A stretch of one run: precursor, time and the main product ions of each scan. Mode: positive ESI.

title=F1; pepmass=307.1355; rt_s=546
71.0486:0.03
81.0331:0.03
83.0488:0.36
91.0545:0.04
95.0128:1.00
96.0177:0.04
99.0442:0.16
119.0854:0.23
121.0643:0.03
133.1003:0.08
137.0943:0.03
143.0795:0.03
147.0801:0.12
149.0592:0.04
151.0745:0.03
165.0911:0.18
166.0947:0.04
167.0701:0.08
183.1149:0.04
193.0996:0.03
211.1095:0.03
229.1193:0.03

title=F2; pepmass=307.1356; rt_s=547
81.0339:0.02
83.0489:0.45
84.0520:0.04
91.0538:0.04
95.0128:1.00
96.0158:0.07
99.0444:0.21
119.0859:0.26
120.0868:0.05
121.0624:0.03
133.1003:0.05
147.0787:0.14
149.0604:0.03
151.0714:0.05
155.0812:0.03
165.0905:0.27
166.0928:0.03
167.0703:0.06
168.0915:0.02
183.1171:0.03
193.1017:0.03
211.1112:0.04

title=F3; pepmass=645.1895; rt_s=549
75.0439:0.10
81.0409:0.05
81.0672:0.07
93.0703:0.26
97.0292:0.07
111.0767:0.08
121.1007:0.81
122.1042:0.09
123.1141:0.08
125.0662:0.05
127.0493:0.05
139.1071:0.14
149.0958:0.21
167.1066:0.32
293.1283:0.08
294.1362:0.05
311.1538:0.09
312.1484:0.06
317.0652:1.00
318.0786:0.17
329.1566:0.09
330.1587:0.06

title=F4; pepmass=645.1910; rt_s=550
75.0436:0.13
79.0548:0.06
81.0641:0.06
93.0708:0.26
95.0926:0.05
121.1011:0.95
122.1027:0.08
123.1151:0.06
127.0394:0.07
139.1150:0.19
149.0976:0.17
167.1077:0.42
168.1067:0.06
293.1360:0.12
311.1461:0.16
312.1470:0.13
317.0649:1.00
318.0708:0.19
329.1605:0.06
359.0805:0.08
383.1312:0.06

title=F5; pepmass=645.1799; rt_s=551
93.0705:0.16
95.0833:0.08
107.0822:0.11
109.0254:0.06
119.0898:0.07
121.1021:0.74
125.0615:0.06
139.1181:0.05
149.0966:0.20
165.0902:0.06
167.1056:0.18
247.1463:0.07
293.1367:0.10
317.0653:1.00
318.0712:0.30
319.0804:0.05

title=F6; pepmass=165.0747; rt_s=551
67.0173:0.06
77.0441:0.05
81.0354:0.05
83.0498:0.10
91.0551:0.06
95.0128:1.00
96.0150:0.10
107.0872:0.04

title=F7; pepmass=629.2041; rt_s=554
149.0947:0.21
150.0928:0.07
167.1060:0.04
301.0690:1.00
302.0729:0.16
311.1392:0.06
611.2230:0.21

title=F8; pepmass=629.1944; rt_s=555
149.0970:0.14
301.0709:1.00
301.1674:0.06
302.0739:0.17
303.0723:0.05
311.1718:0.07
312.1937:0.06
611.2036:0.21
611.3608:0.06
612.2311:0.08

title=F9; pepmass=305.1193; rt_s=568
71.0500:0.05
82.0984:0.04
83.0474:0.11
95.0129:0.53
99.0436:1.00
100.0512:0.06
107.0866:0.17
119.0861:0.12
121.0558:0.09
135.0807:0.06
147.0753:0.05
149.0562:0.06
159.1112:0.07
161.0929:0.06
165.0945:0.09
175.0954:0.04

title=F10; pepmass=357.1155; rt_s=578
69.0323:0.05
83.0126:0.56
83.0487:0.44
97.0673:0.07
99.0385:0.05
101.0251:0.08
115.0728:0.06
121.0956:0.10
122.1118:0.04
123.0530:0.05
125.0595:0.05
141.0508:0.06
145.1016:0.05
163.1236:0.05
183.0647:1.00
184.0703:0.06
201.0635:0.04
213.0508:0.04
227.0704:0.04
243.0566:0.07
245.1177:0.05
255.0836:0.06

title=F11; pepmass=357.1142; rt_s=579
69.0311:0.05
81.0716:0.04
83.0123:0.49
83.0477:0.52
95.0535:0.04
97.0662:0.03
101.0220:0.17
111.0755:0.03
123.0509:0.05
125.0609:0.06
141.0524:0.03
173.1361:0.04
183.0652:1.00
184.0666:0.08
212.0952:0.03
215.0644:0.03
216.0683:0.03
217.1384:0.03
227.0730:0.04
243.0667:0.03
253.0814:0.03
255.0639:0.07

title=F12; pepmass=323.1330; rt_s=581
79.0526:0.14
81.0319:0.18
81.0676:0.10
83.0133:1.00
83.0486:0.41
93.0683:0.21
107.0833:0.10
119.0826:0.11
121.0606:0.09
121.1042:0.12
125.0562:0.10
131.0914:0.08
135.1171:0.08
137.0260:0.09
143.0860:0.11
157.1058:0.14
162.1413:0.08
181.0977:0.10
183.0659:0.36
199.1152:0.16
217.1155:0.09
227.1164:0.12

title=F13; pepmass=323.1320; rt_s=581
81.0328:0.12
83.0130:1.00
83.0490:0.40
91.0566:0.08
93.0691:0.18
97.0648:0.08
99.0451:0.16
101.0232:0.10
105.0701:0.10
107.0841:0.13
119.0869:0.12
121.1007:0.29
123.0455:0.15
133.1014:0.11
157.0971:0.14
159.1122:0.08
161.0989:0.09
165.0576:0.11
171.1166:0.10
183.0647:0.44
199.1119:0.16
217.1179:0.09

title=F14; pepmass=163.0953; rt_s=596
67.0513:0.04
77.0367:0.06
79.0545:0.10
80.0561:0.03
91.0563:0.07
107.0485:1.00
108.0519:0.13

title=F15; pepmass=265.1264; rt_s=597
79.0571:0.21
81.0696:0.05
83.0491:1.00
84.0519:0.07
93.0724:0.08
105.0741:0.04
107.0496:0.08
109.0986:0.04
119.0829:0.06
121.0646:0.18
125.0575:0.15
149.0568:0.05
157.0788:0.05
159.0734:0.04
167.0717:0.23

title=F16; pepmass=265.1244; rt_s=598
67.0534:0.06
79.0548:0.12
81.0674:0.04
83.0496:1.00
84.0529:0.06
91.0569:0.03
93.0693:0.10
95.0956:0.04
105.0685:0.03
107.0803:0.06
109.0985:0.10
117.0728:0.03
119.0844:0.05
121.0654:0.09
122.0871:0.03
125.0607:0.15
126.0566:0.03
126.0808:0.04
143.0952:0.04
145.1095:0.03
147.1178:0.04
167.0687:0.31

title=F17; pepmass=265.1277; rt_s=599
79.0541:0.25
83.0496:1.00
84.0510:0.05
85.0268:0.05
91.0531:0.08
93.0706:0.14
95.0948:0.05
109.1035:0.08
111.0418:0.05
117.0673:0.05
121.0653:0.20
125.0604:0.11
133.1425:0.07
165.0877:0.05
167.0710:0.30

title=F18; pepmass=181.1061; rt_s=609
67.0550:0.10
69.0692:0.12
77.0393:0.20
79.0542:0.27
81.0703:0.25
83.0495:0.07
91.0538:0.38
93.0706:0.63
94.0723:0.08
95.0870:0.45
105.0695:0.25
107.0864:1.00
111.0843:0.09
117.0692:0.09
119.0871:0.15
121.0647:0.25
121.0997:0.52
135.1167:0.63
139.0718:0.15
145.1025:0.18
163.1140:0.17
164.1195:0.08

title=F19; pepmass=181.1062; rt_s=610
67.0529:0.14
69.0327:0.11
69.0687:0.10
77.0392:0.17
79.0537:0.41
81.0704:0.25
91.0546:0.46
93.0704:0.90
95.0855:0.51
97.0641:0.10
105.0690:0.17
107.0856:1.00
108.0873:0.09
111.0817:0.08
119.0887:0.11
121.0634:0.19
121.1003:0.46
135.1152:0.61
136.1199:0.09
139.0730:0.10
145.1084:0.13
163.1096:0.25

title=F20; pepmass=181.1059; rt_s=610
67.0561:0.22
69.0678:0.14
77.0375:0.13
79.0541:0.40
81.0689:0.24
91.0544:0.39
93.0706:0.77
95.0847:0.39
97.0616:0.08
105.0708:0.33
107.0504:0.09
107.0853:1.00
108.0905:0.09
117.0680:0.10
119.0874:0.22
121.0623:0.13
121.1002:0.67
135.1149:0.81
139.0734:0.17
145.1009:0.22
148.0865:0.10
163.1120:0.33

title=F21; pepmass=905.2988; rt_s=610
195.1083:0.06
207.0641:1.00
208.0709:0.22
369.1125:0.24
369.1821:0.07
370.0998:0.07
421.0900:0.09
537.2239:0.17

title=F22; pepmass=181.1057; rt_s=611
67.0548:0.08
69.0690:0.11
77.0380:0.14
79.0550:0.22
81.0690:0.25
83.0823:0.07
91.0534:0.36
93.0701:0.69
94.0723:0.08
95.0859:0.34
105.0706:0.26
107.0487:0.09
107.0850:1.00
111.0405:0.08
119.0860:0.23
121.0686:0.10
121.1012:0.37
135.1165:0.52
136.1244:0.07
139.0811:0.12
145.1020:0.16
163.1113:0.25

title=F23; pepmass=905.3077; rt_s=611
164.1049:0.05
175.0367:0.06
207.0636:1.00
208.0699:0.11
251.9195:0.04
369.1150:0.15
370.1158:0.07
371.1243:0.04
537.2272:0.08
538.2463:0.05
575.1610:0.05

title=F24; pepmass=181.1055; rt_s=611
67.0526:0.19
69.0684:0.13
77.0401:0.17
79.0548:0.44
81.0688:0.30
91.0543:0.29
93.0700:1.00
94.0720:0.09
95.0845:0.60
97.0646:0.10
105.0706:0.29
107.0854:0.93
108.0898:0.08
111.0770:0.09
119.0871:0.29
121.0647:0.21
121.0991:0.53
130.0788:0.09
135.1169:0.65
139.0746:0.10
145.1025:0.19
163.1109:0.34

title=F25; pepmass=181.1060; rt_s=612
67.0518:0.17
69.0689:0.13
77.0379:0.16
79.0534:0.24
81.0710:0.22
91.0541:0.43
93.0692:1.00
94.0752:0.09
95.0865:0.29
105.0703:0.41
107.0858:0.94
109.0987:0.09
111.0421:0.09
117.0695:0.10
119.0863:0.22
121.0660:0.14
121.1001:0.42
135.0812:0.08
135.1169:0.69
139.0754:0.13
145.1024:0.11
163.1112:0.16

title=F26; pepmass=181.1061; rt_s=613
67.0558:0.08
69.0672:0.09
77.0377:0.15
79.0541:0.36
81.0684:0.27
91.0540:0.30
93.0693:0.94
95.0872:0.18
97.0653:0.11
105.0685:0.33
107.0853:1.00
108.0875:0.13
109.1033:0.06
111.0456:0.06
119.0860:0.19
121.0676:0.12
121.1014:0.43
125.0647:0.14
135.1150:0.61
139.0834:0.08
145.1011:0.27
163.1111:0.17

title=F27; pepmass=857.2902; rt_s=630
233.1530:0.25
367.2164:0.06
493.1581:0.18
494.1467:0.08
549.2182:1.00
550.2158:0.24
550.3362:0.05

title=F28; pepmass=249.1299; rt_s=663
69.0667:0.06
79.0546:0.06
83.0494:1.00
84.0525:0.09
91.0546:0.08
93.0692:0.12
95.0150:0.08
95.0854:0.09
105.0680:0.12
107.0842:0.11
119.0861:0.09
121.0490:0.05
121.0967:0.06
133.0676:0.06
149.0968:0.08
151.0723:0.05

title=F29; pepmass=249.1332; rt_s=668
67.0524:0.05
79.0535:0.05
83.0486:1.00
84.0524:0.10
91.0545:0.14
93.0695:0.10
95.0514:0.07
105.0699:0.10
117.0815:0.05
119.0860:0.10
121.0652:0.07
131.0831:0.08
133.0616:0.07
133.1012:0.06
141.0717:0.05
145.1003:0.06
147.0782:0.09
147.1139:0.05
157.0967:0.06
161.1313:0.05
173.0967:0.09
189.1230:0.05

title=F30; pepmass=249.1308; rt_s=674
79.0512:0.06
83.0489:1.00
84.0517:0.10
91.0536:0.08
93.0701:0.09
95.0910:0.05
105.0677:0.15
107.0854:0.05
109.0674:0.07
119.0847:0.09
121.1048:0.09
123.0829:0.05
125.0510:0.05
130.0695:0.06
131.0910:0.06
135.1275:0.05
145.1030:0.04
147.0803:0.05
147.1120:0.05
148.0800:0.05
160.0906:0.04
173.1444:0.06

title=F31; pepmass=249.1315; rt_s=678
67.0548:0.05
79.0540:0.05
81.0699:0.05
83.0489:1.00
84.0543:0.04
91.0545:0.07
93.0701:0.07
95.0497:0.06
95.0860:0.03
105.0694:0.09
107.0854:0.04
109.0627:0.03
111.0440:0.15
119.0859:0.11
121.1019:0.03
123.0829:0.02
133.1018:0.03
143.0832:0.02
147.0802:0.06
149.0956:0.04
151.0786:0.03
193.0834:0.02

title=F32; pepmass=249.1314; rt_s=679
67.0541:0.07
79.0540:0.07
81.0699:0.04
83.0488:1.00
84.0533:0.03
91.0533:0.05
93.0702:0.06
95.0493:0.07
95.0847:0.05
105.0695:0.09
107.0859:0.03
109.0637:0.04
109.1003:0.02
111.0445:0.18
119.0854:0.12
121.0652:0.02
121.1024:0.02
143.0835:0.02
147.0785:0.07
149.0979:0.05
151.0767:0.04
193.0898:0.03

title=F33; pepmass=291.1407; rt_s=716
81.0686:0.06
85.0640:0.05
91.0512:0.09
93.0691:0.29
94.0777:0.05
95.0147:0.40
96.0302:0.06
105.0699:0.11
107.0875:0.05
109.0622:0.04
119.0829:0.12
121.1010:1.00
122.1054:0.05
143.0838:0.06
155.0958:0.05
163.0698:0.05
213.1272:0.06

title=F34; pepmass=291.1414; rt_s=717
79.0520:0.14
85.0614:0.04
91.0535:0.08
93.0701:0.28
94.0717:0.06
95.0122:0.57
95.0467:0.09
105.0702:0.18
107.0835:0.05
119.0803:0.03
121.1006:1.00
122.1007:0.10
123.1206:0.04
133.0613:0.04
147.0796:0.07
155.0862:0.03
171.0850:0.08
173.1046:0.04
213.1276:0.05

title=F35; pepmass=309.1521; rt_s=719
81.0378:0.05
81.0676:0.05
105.0665:0.06
107.0798:0.04
109.0620:0.08
121.1007:0.17
122.1060:0.06
123.0783:0.07
151.0741:1.00
151.9841:0.04
152.0804:0.16
153.0737:0.06
180.0910:0.05

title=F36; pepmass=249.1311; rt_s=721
65.0382:0.06
79.0519:0.19
81.0703:0.14
83.0489:1.00
91.0536:0.26
93.0697:0.17
95.0470:0.07
95.0846:0.07
105.0687:0.18
107.0836:0.17
108.0915:0.05
109.0674:0.07
111.0442:0.22
119.0845:0.17
121.0995:0.07
123.0876:0.09
131.0885:0.06
135.0862:0.05
137.0949:0.06
149.1022:0.05
151.0764:0.06
193.0816:0.05

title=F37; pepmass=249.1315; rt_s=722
67.0562:0.07
79.0525:0.09
81.0690:0.07
83.0494:1.00
84.0529:0.07
91.0527:0.04
93.0695:0.12
95.0511:0.05
95.0856:0.09
105.0701:0.14
106.0763:0.04
107.0853:0.09
111.0428:0.17
119.0856:0.10
121.0992:0.05
123.0399:0.03
123.0810:0.03
129.0700:0.05
137.0953:0.03
147.0800:0.04
149.0934:0.09
151.0756:0.04

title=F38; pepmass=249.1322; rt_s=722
67.0536:0.07
79.0542:0.07
81.0695:0.04
83.0488:1.00
91.0526:0.11
93.0702:0.09
95.0476:0.06
95.0895:0.06
105.0688:0.13
107.0860:0.10
109.0672:0.06
111.0436:0.19
119.0856:0.17
121.0639:0.05
121.1015:0.04
123.0784:0.05
131.0848:0.04
137.0966:0.04
145.1019:0.06
147.0921:0.05
149.0969:0.06
151.0791:0.05

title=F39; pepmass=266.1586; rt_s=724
67.0541:0.05
79.0558:0.03
83.0485:1.00
84.0498:0.04
91.0584:0.04
93.0696:0.04
95.0486:0.11
105.0694:0.10
107.0850:0.05
109.0618:0.05
111.0435:0.17
112.0502:0.05
119.0882:0.09
121.0997:0.04
131.0846:0.07
133.0978:0.04
147.0786:0.08
149.0964:0.03
151.0733:0.07
165.0856:0.04
175.0770:0.08
193.0885:0.06

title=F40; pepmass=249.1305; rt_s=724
67.0534:0.07
79.0545:0.04
81.0714:0.05
83.0490:1.00
84.0522:0.06
91.0540:0.06
93.0697:0.10
95.0491:0.07
95.0864:0.03
105.0699:0.10
107.0833:0.06
109.0653:0.03
111.0447:0.23
119.0861:0.13
121.0638:0.04
121.1001:0.03
123.0789:0.03
129.0687:0.03
131.0847:0.03
147.0802:0.09
149.0941:0.04
151.0759:0.03

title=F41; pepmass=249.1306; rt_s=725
67.0543:0.07
71.0493:0.03
79.0539:0.04
81.0696:0.04
83.0492:1.00
84.0536:0.05
91.0542:0.07
93.0692:0.09
95.0494:0.06
95.0851:0.05
105.0694:0.09
107.0841:0.05
109.0632:0.04
111.0436:0.21
119.0847:0.14
121.0644:0.05
123.0786:0.04
129.0706:0.03
131.0837:0.04
147.0809:0.11
149.0945:0.07
151.0757:0.05

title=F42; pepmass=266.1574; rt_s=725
67.0533:0.06
71.0122:0.04
79.0544:0.03
81.0692:0.07
83.0490:1.00
84.0527:0.07
93.0700:0.04
95.0486:0.06
95.0824:0.05
105.0699:0.08
107.0830:0.05
109.0649:0.03
111.0435:0.20
112.0487:0.03
119.0876:0.11
121.1005:0.05
147.0784:0.10
149.0977:0.07
151.0744:0.07
165.0901:0.05
175.0751:0.04
231.1314:0.03

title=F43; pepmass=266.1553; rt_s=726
67.0506:0.04
71.0132:0.03
79.0566:0.04
83.0490:1.00
84.0528:0.06
93.0702:0.10
95.0477:0.04
105.0715:0.03
107.0847:0.09
111.0445:0.14
119.0834:0.10
121.0653:0.03
121.1012:0.04
133.0630:0.03
137.0933:0.04
145.0994:0.03
147.0820:0.08
149.0928:0.06
151.0788:0.05
175.0828:0.04
189.1273:0.03
193.0875:0.07

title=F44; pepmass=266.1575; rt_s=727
67.0523:0.05
79.0521:0.05
81.0694:0.03
83.0485:1.00
84.0519:0.04
91.0566:0.06
93.0707:0.04
94.0748:0.03
95.0481:0.09
105.0744:0.05
107.0863:0.06
109.0608:0.05
111.0434:0.23
119.0862:0.18
121.0650:0.04
131.0877:0.06
133.1024:0.05
143.0905:0.04
147.0772:0.14
149.0941:0.09
151.0756:0.03
175.0713:0.05

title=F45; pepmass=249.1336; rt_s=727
67.0540:0.06
79.0544:0.05
81.0705:0.05
83.0492:1.00
84.0522:0.07
91.0543:0.10
93.0705:0.09
95.0489:0.10
95.0862:0.08
105.0711:0.12
107.0863:0.05
109.0661:0.06
111.0440:0.18
119.0858:0.15
121.0632:0.04
129.0701:0.04
131.0856:0.04
143.0816:0.04
147.0806:0.08
149.0979:0.07
151.0773:0.09
175.0719:0.04

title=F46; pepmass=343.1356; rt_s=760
69.0695:0.32
83.0870:0.19
95.0845:1.00
185.0932:0.17
195.0813:0.25
199.0739:0.41
199.1079:0.15
201.0536:0.31
209.0991:0.16
213.0894:0.62
215.0695:0.54
227.0660:0.30
227.1040:0.20
229.0788:0.14
241.0853:0.30
243.0649:0.17
251.1438:0.61
279.1412:0.30
297.1469:0.45
298.1477:0.20
325.1421:0.58
326.1499:0.23

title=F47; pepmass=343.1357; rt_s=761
69.0694:0.25
95.0852:1.00
173.0616:0.18
185.0947:0.25
195.0829:0.27
199.0736:0.29
201.0543:0.17
203.0671:0.21
209.0921:0.16
213.0896:0.68
215.0706:0.65
223.1126:0.15
227.0719:0.30
231.0663:0.16
241.0873:0.47
242.0884:0.17
243.0635:0.24
251.1420:0.76
279.1433:0.32
297.1478:0.38
325.1427:0.70
326.1484:0.20

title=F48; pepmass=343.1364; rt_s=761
69.0697:0.27
83.0871:0.19
95.0851:1.00
173.0562:0.21
185.0961:0.22
187.0726:0.29
195.0786:0.20
199.0740:0.40
201.0543:0.36
209.0966:0.19
213.0905:0.77
215.0676:0.84
227.0722:0.27
227.1057:0.29
241.0880:0.37
243.0652:0.31
251.1430:0.68
252.1471:0.18
279.1360:0.49
297.1513:0.50
325.1420:0.67
326.1421:0.21

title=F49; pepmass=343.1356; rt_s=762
69.0688:0.27
83.0859:0.10
95.0850:1.00
171.0803:0.11
173.0561:0.19
185.0943:0.17
187.0735:0.19
195.0792:0.24
199.0739:0.30
201.0566:0.16
209.0967:0.16
213.0904:0.46
215.0682:0.74
223.1061:0.13
227.0697:0.30
241.0838:0.29
243.0669:0.22
251.1420:0.58
269.1565:0.10
279.1341:0.26
297.1468:0.36
325.1455:0.54

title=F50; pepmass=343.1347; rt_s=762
69.0706:0.30
83.0856:0.18
95.0843:1.00
173.0604:0.20
185.0982:0.19
187.0765:0.20
195.0818:0.19
199.0736:0.29
201.0562:0.25
209.0978:0.16
211.0706:0.17
213.0910:0.62
215.0703:0.76
227.0704:0.19
236.1187:0.20
241.0840:0.47
243.0645:0.29
251.1414:0.83
269.1505:0.16
279.1386:0.42
297.1461:0.33
325.1448:0.61

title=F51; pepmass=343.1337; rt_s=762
69.0701:0.22
81.0674:0.14
95.0860:1.00
173.0584:0.24
185.0971:0.21
187.0780:0.14
195.0804:0.20
199.0731:0.26
201.0549:0.35
203.0684:0.14
213.0916:0.77
215.0714:0.73
223.1066:0.15
227.0697:0.39
227.1031:0.20
241.0896:0.27
243.0615:0.42
251.1440:0.62
279.1334:0.51
297.1488:0.48
298.1504:0.17
325.1404:0.76

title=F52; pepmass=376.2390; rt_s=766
95.0569:0.26
197.0944:0.27
219.1297:0.23
275.1454:0.24
292.2040:0.33
292.2585:0.30
293.1860:0.55
302.1877:1.00

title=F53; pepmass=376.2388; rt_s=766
71.0563:0.27
91.0491:0.20
119.0949:0.22
145.1040:0.20
151.0803:0.22
209.1277:0.49
211.1908:0.26
218.1281:0.28
275.1793:0.35
292.2019:0.61
293.1839:0.97
293.2531:0.25
294.1916:0.23
302.1814:1.00
302.3166:0.19
303.1765:0.31
357.1280:0.26
358.2447:0.47

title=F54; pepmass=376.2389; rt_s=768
107.1225:0.05
120.0851:0.06
125.0691:0.06
126.0551:0.05
209.1317:0.30
210.1140:0.06
211.1572:0.06
218.1260:0.15
219.1109:0.07
233.1455:0.05
274.2105:0.07
275.1702:0.13
276.1665:0.07
292.2006:0.59
293.1896:0.86
294.1877:0.19
302.1824:1.00
303.1874:0.37
312.2117:0.06
358.2463:0.11

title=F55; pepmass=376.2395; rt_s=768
57.0677:0.06
125.0689:0.06
126.0574:0.07
208.1590:0.05
209.1298:0.34
210.1259:0.08
218.1295:0.12
221.1359:0.05
274.1864:0.11
275.1769:0.17
292.1975:0.82
293.1868:0.70
294.1894:0.25
302.1869:1.00
303.1852:0.28
343.2363:0.06
358.2457:0.26
359.2505:0.07

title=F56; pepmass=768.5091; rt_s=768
376.2575:1.00
377.2584:0.32
378.2780:0.05
393.2843:0.85
394.2818:0.24

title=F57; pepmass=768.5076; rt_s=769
368.0988:0.03
372.1546:0.02
376.0143:0.02
376.2585:1.00
377.2545:0.16
377.4234:0.02
378.2956:0.04
393.2860:0.60
394.2849:0.18
395.2715:0.04
395.3094:0.04

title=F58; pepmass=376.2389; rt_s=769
208.1425:0.06
209.1279:0.39
210.1273:0.09
218.1263:0.09
219.1186:0.05
275.1772:0.14
292.2024:0.65
293.1918:0.62
294.1882:0.15
302.1878:1.00
303.1884:0.27
358.2485:0.20
359.2569:0.09

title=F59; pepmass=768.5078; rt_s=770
376.2596:1.00
377.2643:0.26
378.2069:0.03
393.2863:0.80
393.3873:0.04
394.2880:0.26
501.2238:0.03
547.2897:0.03
622.0277:0.03
693.9932:0.02

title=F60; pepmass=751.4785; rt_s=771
207.1055:0.06
304.9315:0.06
376.2565:1.00
376.3565:0.12
377.2598:0.22
378.2596:0.05
612.9399:0.05

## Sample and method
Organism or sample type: Eremophila physocalyx
Mass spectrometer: micrOTOF-Q II
Study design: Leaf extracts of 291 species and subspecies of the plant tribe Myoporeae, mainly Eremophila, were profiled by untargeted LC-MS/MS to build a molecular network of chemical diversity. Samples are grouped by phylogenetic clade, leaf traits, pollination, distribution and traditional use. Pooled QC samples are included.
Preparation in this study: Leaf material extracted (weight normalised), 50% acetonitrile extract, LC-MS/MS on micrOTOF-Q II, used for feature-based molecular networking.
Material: leaf extract
Phylogenetic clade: h10
Setting: eremean
Project: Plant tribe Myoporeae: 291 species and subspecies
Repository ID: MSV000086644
